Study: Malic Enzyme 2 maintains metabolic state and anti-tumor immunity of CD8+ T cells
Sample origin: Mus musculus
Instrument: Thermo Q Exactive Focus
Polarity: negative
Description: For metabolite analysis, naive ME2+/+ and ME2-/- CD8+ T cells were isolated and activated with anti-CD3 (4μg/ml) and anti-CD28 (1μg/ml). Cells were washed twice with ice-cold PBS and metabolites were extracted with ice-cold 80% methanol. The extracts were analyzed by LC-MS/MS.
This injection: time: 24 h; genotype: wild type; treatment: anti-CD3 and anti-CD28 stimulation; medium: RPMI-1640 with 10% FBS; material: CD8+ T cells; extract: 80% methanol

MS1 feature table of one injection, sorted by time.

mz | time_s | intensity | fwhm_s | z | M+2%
171.103 | 1449 | 6.8e5 | 13 | - | -
176.984 | 1449 | 6.7e5 | 17 | - | -
154.948 | 1450 | 2.2e6 | 52 | - | -
76.970 | 1450 | 1.6e6 | 6 | - | -
146.966 | 1451 | 5.0e5 | 27 | - | -
203.023 | 1451 | 4.2e5 | 51 | - | -
96.960 | 1451 | 1.7e5 | 144 | - | -
83.025 | 1452 | 8.3e5 | 6 | - | -
121.030 | 1453 | 9.4e5 | 4 | - | -
171.103 | 1453 | 6.0e5 | 6 | - | -
95.980 | 1457 | 4.2e5 | 7 | - | -
143.072 | 1458 | 2.5e5 | 544 | - | -
76.970 | 1459 | 1.6e6 | 7 | - | -
78.959 | 1459 | 3.3e5 | 35 | - | -
178.984 | 1459 | 2.6e5 | 20 | - | -
196.995 | 1460 | 1.9e6 | 17 | - | -
121.030 | 1460 | 1.1e6 | 9 | - | -
173.958 | 1460 | 6.6e5 | 18 | - | -
115.040 | 1461 | 8.5e5 | 4 | - | -
176.984 | 1461 | 6.9e5 | 6 | - | -
154.948 | 1462 | 2.3e6 | 13 | - | -
76.970 | 1462 | 1.7e6 | 6 | - | -
75.009 | 1462 | 1.6e6 | 15 | - | -
83.025 | 1462 | 1.1e6 | 15 | - | -
98.025 | 1462 | 1.0e6 | 14 | - | -
174.993 | 1462 | 8.7e5 | 50 | - | -
171.103 | 1462 | 6.6e5 | 10 | - | -
96.970 | 1462 | 6.3e5 | 10 | - | -
138.020 | 1462 | 5.2e5 | 28 | - | -
117.020 | 1462 | 2.2e5 | 176 | - | -
228.932 | 1462 | 1.4e5 | 131 | - | -
155.002 | 1462 | 1.0e6 | 6 | - | -
176.984 | 1463 | 7.0e5 | 17 | - | -
157.087 | 1463 | 3.4e5 | 62 | - | -
75.009 | 1465 | 1.4e6 | 4 | - | -
95.980 | 1465 | 4.2e5 | 6 | - | -
178.984 | 1468 | 2.8e5 | 10 | - | -
121.030 | 1469 | 1.1e6 | 23 | - | -
73.030 | 1469 | 5.6e5 | 7 | - | -
146.966 | 1469 | 5.2e5 | 8 | - | -
115.040 | 1470 | 8.7e5 | 11 | - | -
173.958 | 1471 | 5.7e5 | 10 | - | -
162.960 | 1472 | 1.6e5 | 122 | - | -
178.984 | 1473 | 2.4e5 | 5 | - | -
115.040 | 1476 | 8.8e5 | 15 | - | -
171.103 | 1477 | 7.0e5 | 12 | - | -
155.002 | 1478 | 1.0e6 | 8 | - | -
196.995 | 1482 | 1.8e6 | 18 | - | -
75.009 | 1486 | 1.5e6 | 16 | - | -
202.027 | 1486 | 2.8e5 | 22 | - | -
98.025 | 1487 | 8.5e5 | 15 | - | -
73.030 | 1489 | 5.1e5 | 22 | - | -
83.025 | 1490 | 1.1e6 | 16 | - | -
98.025 | 1490 | 1.1e6 | 4 | - | -
85.004 | 1490 | 9.1e5 | 38 | - | -
155.002 | 1493 | 1.3e6 | 15 | - | -
176.984 | 1493 | 7.3e5 | 11 | - | -
76.970 | 1493 | 1.7e6 | 8 | - | -
121.030 | 1493 | 1.2e6 | 12 | - | -
166.984 | 1493 | 6.4e5 | 9 | - | -
202.027 | 1494 | 2.7e5 | 11 | - | -
176.984 | 1495 | 7.2e5 | 5 | - | -
174.955 | 1495 | 4.8e5 | 46 | - | -
146.966 | 1497 | 6.3e5 | 26 | - | -
75.009 | 1500 | 2.0e6 | 18 | - | -
98.025 | 1500 | 1.4e6 | 12 | 1 | -
96.009 | 1500 | 2.9e5 | 26 | - | -
111.020 | 1500 | 2.8e5 | 72 | - | -
125.036 | 1500 | 1.5e5 | 17 | - | -
90.010 | 1500 | 1.4e5 | 10 | - | -
121.030 | 1501 | 1.2e6 | 26 | - | -
85.004 | 1501 | 1.1e6 | 13 | - | -
86.025 | 1501 | 3.3e5 | 27 | - | -
99.020 | 1501 | 2.8e5 | 27 | - | -
87.009 | 1501 | 2.7e5 | 71 | - | -
74.025 | 1501 | 2.6e5 | 55 | - | -
100.004 | 1501 | 2.3e5 | 15 | - | -
107.025 | 1501 | 2.3e5 | 10 | - | -
293.176 | 1501 | 1.9e5 | 8 | - | -
84.009 | 1501 | 1.7e5 | 11 | - | -
90.020 | 1501 | 1.4e5 | 52 | - | -
173.958 | 1502 | 2.1e6 | 4 | - | -
96.978 | 1502 | 6.1e5 | 15 | - | -
114.936 | 1502 | 6.1e5 | 5 | - | -
116.935 | 1502 | 2.9e5 | 4 | - | -
391.909 | 1502 | 1.8e5 | 15 | - | -
164.072 | 1502 | 1.8e5 | 5 | - | -
123.902 | 1502 | 1.5e5 | 4 | - | -
137.036 | 1502 | 1.3e5 | 67 | - | -
146.961 | 1502 | 1.3e5 | 9 | - | -
130.088 | 1503 | 4.0e5 | 78 | - | -
279.922 | 1503 | 2.5e5 | 6 | - | -
113.036 | 1503 | 2.1e5 | 15 | - | -
121.014 | 1503 | 1.9e5 | 16 | - | -
364.890 | 1503 | 1.5e5 | 14 | - | -
200.961 | 1503 | 7.7e5 | 13 | - | -
72.993 | 1503 | 6.3e5 | 25 | - | -
366.867 | 1503 | 3.0e5 | 5 | - | -
236.928 | 1503 | 2.4e5 | 16 | - | -
220.147 | 1503 | 1.7e5 | 9 | - | -
444.845 | 1503 | 1.3e5 | 4 | - | -
83.025 | 1504 | 1.9e6 | 22 | - | -
233.925 | 1504 | 1.2e6 | 15 | 1 | -
336.899 | 1504 | 1.1e6 | 5 | 1 | 11
208.935 | 1504 | 1.1e6 | 17 | - | -
254.884 | 1504 | 1.1e6 | 8 | - | -
272.895 | 1504 | 9.5e5 | 13 | - | -
288.890 | 1504 | 8.4e5 | 5 | - | -
234.922 | 1504 | 8.2e5 | 15 | - | -
294.889 | 1504 | 7.2e5 | 13 | - | -
176.936 | 1504 | 6.0e5 | 8 | - | -
270.879 | 1504 | 5.4e5 | 5 | - | -
312.899 | 1504 | 4.4e5 | 12 | - | -
508.814 | 1504 | 3.8e5 | 7 | 1 | 26
396.866 | 1504 | 3.8e5 | 5 | - | -
92.026 | 1504 | 3.6e5 | 15 | - | -
108.021 | 1504 | 3.5e5 | 25 | - | -
300.968 | 1504 | 3.3e5 | 6 | - | -
176.907 | 1504 | 3.2e5 | 10 | - | -
412.826 | 1504 | 3.1e5 | 10 | - | -
95.025 | 1504 | 3.0e5 | 25 | - | -
82.030 | 1504 | 2.8e5 | 11 | - | -
194.917 | 1504 | 2.8e5 | 14 | - | -
332.862 | 1504 | 2.8e5 | 5 | - | -
335.903 | 1504 | 2.7e5 | 7 | - | -
274.881 | 1504 | 2.7e5 | 13 | - | -
192.902 | 1504 | 2.5e5 | 5 | - | -
184.995 | 1504 | 2.3e5 | 18 | - | -
276.932 | 1504 | 2.3e5 | 6 | - | -
474.844 | 1504 | 2.3e5 | 5 | - | -
401.089 | 1504 | 2.1e5 | 5 | - | -
360.936 | 1504 | 2.0e5 | 5 | - | -
550.770 | 1504 | 2.0e5 | 6 | - | -
352.859 | 1504 | 1.9e5 | 11 | - | -
314.942 | 1504 | 1.9e5 | 12 | - | -
414.877 | 1504 | 1.8e5 | 4 | - | -
348.857 | 1504 | 1.6e5 | 4 | - | -
330.937 | 1504 | 1.6e5 | 6 | - | -
121.041 | 1504 | 1.4e5 | 15 | - | -
209.935 | 1504 | 1.4e5 | 8 | - | -
293.892 | 1505 | 1.2e6 | 13 | 1 | -
430.836 | 1505 | 7.9e5 | 5 | 1 | 19
311.902 | 1505 | 6.5e5 | 12 | - | -
286.912 | 1505 | 6.3e5 | 15 | - | -
210.932 | 1505 | 5.6e5 | 14 | - | -
304.928 | 1505 | 4.1e5 | 13 | - | -
258.922 | 1505 | 1.9e5 | 6 | - | -
470.829 | 1505 | 1.6e5 | 16 | - | -
448.847 | 1505 | 1.5e5 | 7 | - | -
171.139 | 1507 | 1.1e6 | 29 | - | -
198.991 | 1507 | 4.7e5 | 7 | - | -
374.895 | 1507 | 3.4e5 | 16 | 1 | -
288.909 | 1507 | 2.8e5 | 14 | - | -
136.991 | 1507 | 2.5e5 | 48 | - | -
316.928 | 1507 | 2.2e5 | 25 | - | -
146.961 | 1507 | 1.6e5 | 5 | - | -
334.939 | 1508 | 1.5e6 | 18 | - | -
178.984 | 1508 | 1.2e6 | 8 | - | -
96.978 | 1508 | 7.0e5 | 5 | - | -
177.017 | 1508 | 3.0e5 | 127 | - | -
156.999 | 1508 | 1.9e5 | 20 | - | -
172.963 | 1508 | 1.9e5 | 19 | - | -
158.951 | 1508 | 1.6e5 | 15 | - | -
257.961 | 1509 | 4.0e5 | 33 | - | -
434.862 | 1509 | 2.9e5 | 16 | 1 | 28
136.937 | 1509 | 1.8e5 | 17 | - | -
172.962 | 1509 | 1.5e5 | 18 | - | -
382.906 | 1509 | 1.4e5 | 12 | - | -
244.961 | 1510 | 5.3e5 | 33 | - | -
96.970 | 1511 | 6.7e5 | 42 | - | -
313.931 | 1511 | 5.9e5 | 27 | - | -
314.928 | 1511 | 5.0e5 | 44 | 1 | -
394.906 | 1511 | 4.2e5 | 15 | 1 | 20
179.038 | 1512 | 1.6e6 | 22 | - | -
155.947 | 1512 | 9.7e5 | 46 | 1 | -
250.145 | 1512 | 5.6e5 | 16 | - | -
227.005 | 1512 | 4.1e5 | 18 | - | -
335.938 | 1512 | 3.0e5 | 18 | - | -
314.874 | 1512 | 2.7e5 | 18 | - | -
156.002 | 1512 | 2.0e5 | 28 | - | -
218.954 | 1512 | 1.9e5 | 17 | - | -
314.026 | 1512 | 1.6e5 | 7 | - | -
392.852 | 1513 | 3.2e5 | 15 | - | -
226.951 | 1513 | 2.0e5 | 22 | - | -
148.973 | 1513 | 1.8e5 | 28 | - | -
398.932 | 1513 | 1.4e5 | 16 | - | -
178.984 | 1513 | 1.4e6 | 9 | - | -
96.978 | 1513 | 9.8e5 | 6 | - | -
156.944 | 1513 | 7.0e5 | 20 | - | -
167.984 | 1513 | 3.2e5 | 23 | - | -
114.936 | 1514 | 1.1e6 | 8 | - | -
157.124 | 1514 | 6.7e5 | 81 | 1 | -
274.972 | 1514 | 2.2e5 | 15 | - | -
155.027 | 1514 | 1.4e5 | 43 | - | -
336.910 | 1515 | 1.4e5 | 41 | - | -
109.041 | 1516 | 8.5e5 | 10 | - | -
91.030 | 1516 | 5.8e5 | 7 | - | -
107.036 | 1516 | 4.0e5 | 12 | - | -
97.041 | 1516 | 2.1e5 | 27 | - | -
391.290 | 1516 | 1.8e5 | 35 | - | -
